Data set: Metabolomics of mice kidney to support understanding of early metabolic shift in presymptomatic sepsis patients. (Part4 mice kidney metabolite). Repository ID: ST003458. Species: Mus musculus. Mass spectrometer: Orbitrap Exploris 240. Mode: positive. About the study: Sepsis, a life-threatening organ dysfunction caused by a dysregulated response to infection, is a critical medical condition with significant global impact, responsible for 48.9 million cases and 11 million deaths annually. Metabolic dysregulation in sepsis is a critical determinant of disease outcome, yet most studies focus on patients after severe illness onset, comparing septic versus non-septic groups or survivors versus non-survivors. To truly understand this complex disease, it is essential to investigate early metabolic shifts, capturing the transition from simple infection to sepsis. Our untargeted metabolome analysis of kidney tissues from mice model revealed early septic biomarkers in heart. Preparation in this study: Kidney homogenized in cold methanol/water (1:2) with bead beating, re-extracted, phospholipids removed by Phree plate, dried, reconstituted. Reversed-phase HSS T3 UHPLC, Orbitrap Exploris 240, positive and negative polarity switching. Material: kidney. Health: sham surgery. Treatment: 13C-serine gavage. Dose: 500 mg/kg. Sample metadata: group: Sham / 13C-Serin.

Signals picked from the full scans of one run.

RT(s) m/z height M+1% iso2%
264 112.051 4.5e5 - -
264 228.134 4.4e5 12 -
264 244.159 2.7e5 - -
264 317.218 1.9e5 - -
264 246.145 1.3e6 10 -
264 117.959 1.1e6 - -
264 318.120 1.1e6 15 -
264 123.044 9.9e5 7 -
264 189.073 8.8e5 8 -
264 403.230 8.3e5 - -
264 147.044 7.9e5 8 -
264 264.101 7.4e5 - -
264 217.118 5.4e5 11 -
264 282.006 5.0e5 - -
264 229.118 3.7e5 - -
264 269.113 2.5e5 - -
264 201.123 1.8e5 - -
264 347.229 1.7e5 - -
265 252.151 5.1e5 - -
265 119.049 4.5e5 - -
265 319.161 4.0e5 - -
265 204.063 4.0e5 - -
265 227.103 2.0e5 - -
265 303.119 1.7e5 - -
266 205.118 6.7e5 13 -
266 289.151 3.9e5 - -
266 387.217 2.7e5 - -
266 388.255 2.0e5 - -
266 134.081 2.0e5 - -
266 372.213 1.8e5 - -
267 230.125 4.8e5 - -
267 187.108 4.1e5 - -
267 207.080 5.0e5 - -
267 233.113 4.8e5 - -
267 258.181 3.6e5 - -
267 239.248 2.8e5 - -
267 237.145 1.8e5 - -
268 221.095 1.2e6 9 -
268 202.119 7.8e5 9 -
268 104.053 3.0e5 - -
268 379.717 2.0e5 - -
269 310.176 1.2e6 16 -
269 258.108 8.1e5 - -
269 126.066 6.9e5 - -
269 508.796 6.3e5 46 -
269 290.182 4.5e5 - -
269 318.177 3.1e5 - -
269 388.256 2.7e5 20 -
269 204.087 2.6e5 - -
269 230.114 2.4e5 - -
270 260.197 3.1e5 - -
270 336.711 2.9e5 - -
270 301.151 2.7e5 - -
270 74.060 2.7e5 - -
271 331.234 2.3e5 - -
271 279.101 2.0e5 - -
271 69.045 5.0e5 - -
271 289.151 3.3e5 - -
271 249.108 2.0e5 - -
271 371.677 1.9e5 - -
272 261.144 1.3e6 - -
272 204.134 6.1e5 - -
272 326.182 6.0e5 - -
273 431.261 6.3e5 - -
273 381.159 5.8e5 - -
273 276.101 3.4e5 - -
273 389.240 1.9e5 - -
273 319.161 1.7e5 - -
273 343.725 1.7e5 - -
273 213.123 1.5e6 11 -
273 247.129 1.5e6 14 -
273 187.108 1.2e6 - -
273 175.023 6.1e5 - -
273 576.323 3.8e5 - -
273 252.965 2.6e5 - -
273 154.025 2.6e5 - -
273 402.524 2.5e5 - -
273 288.916 1.9e5 - -
273 340.198 1.8e5 - -
274 74.096 3.0e5 - -
274 397.220 1.7e5 - -
275 262.140 5.2e5 11 -
276 104.071 1.6e6 - -
276 381.230 8.5e5 34 -
276 229.118 6.8e5 - -
276 344.147 5.7e5 - -
276 254.489 3.9e5 34 -
276 310.140 3.9e5 - -
276 383.229 3.7e5 - -
276 197.090 3.5e5 - -
276 266.139 2.6e5 - -
276 245.077 5.8e5 - -
276 283.129 4.9e5 - -
277 306.155 1.6e6 13 -
277 217.118 4.5e5 - -
277 468.220 2.4e5 - -
277 154.123 1.7e5 - -
277 118.123 1.6e5 - -
278 464.801 4.0e5 - -
278 150.058 3.9e5 12 -
